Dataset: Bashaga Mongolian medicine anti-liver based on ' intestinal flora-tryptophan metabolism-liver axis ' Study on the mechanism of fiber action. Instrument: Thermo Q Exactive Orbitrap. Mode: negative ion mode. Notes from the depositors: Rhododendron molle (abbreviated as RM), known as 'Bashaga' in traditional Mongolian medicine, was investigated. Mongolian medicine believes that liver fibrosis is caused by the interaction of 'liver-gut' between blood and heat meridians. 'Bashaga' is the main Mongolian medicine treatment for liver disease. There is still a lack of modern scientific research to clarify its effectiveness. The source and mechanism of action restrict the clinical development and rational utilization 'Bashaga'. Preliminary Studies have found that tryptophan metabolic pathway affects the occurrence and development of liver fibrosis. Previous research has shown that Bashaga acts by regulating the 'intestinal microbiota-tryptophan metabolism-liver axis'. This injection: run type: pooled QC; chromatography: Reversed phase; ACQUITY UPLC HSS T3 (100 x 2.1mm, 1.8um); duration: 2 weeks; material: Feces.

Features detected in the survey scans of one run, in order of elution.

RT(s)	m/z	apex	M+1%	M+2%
99	255.8222	7.0e4	-	-
99	263.9131	5.9e4	-	-
99	325.8999	2.9e4	-	-
101	241.8988	4.2e5	-	-
101	209.9486	3.2e5	14	-
101	287.9263	1.6e5	-	-
101	289.9232	1.0e5	-	-
101	157.9001	7.8e4	-	-
101	245.8362	5.4e4	-	-
101	164.8352	4.8e4	-	-
101	219.8450	4.1e4	-	-
101	175.9679	4.0e4	-	-
101	328.9246	2.7e4	-	-
103	224.9085	9.7e4	-	-
103	270.9158	6.7e4	-	-
103	249.9291	5.6e4	-	-
103	216.9663	4.8e4	-	-
103	186.9331	4.7e4	-	-
103	266.9196	4.5e4	-	-
103	233.9566	3.7e4	-	-
103	280.8684	3.6e4	-	-
103	221.8421	3.6e4	-	-
103	215.9364	3.5e4	-	-
103	205.9233	3.5e4	-	-
103	205.9075	3.2e4	-	-
103	178.9771	3.1e4	-	-
103	159.8859	3.1e4	-	-
103	105.9346	3.0e4	-	-
103	295.8314	2.9e4	-	-
103	209.9186	2.8e4	-	-
103	174.8631	2.8e4	-	-
103	253.9464	2.7e4	-	-
103	183.8765	2.7e4	-	-
103	171.9855	2.6e4	-	-
106	268.9199	1.9e5	-	-
106	268.5055	7.5e4	-	-
106	146.9604	7.2e4	-	-
106	198.9359	6.9e4	-	-
106	251.9494	6.8e4	-	-
106	244.8968	4.8e4	-	-
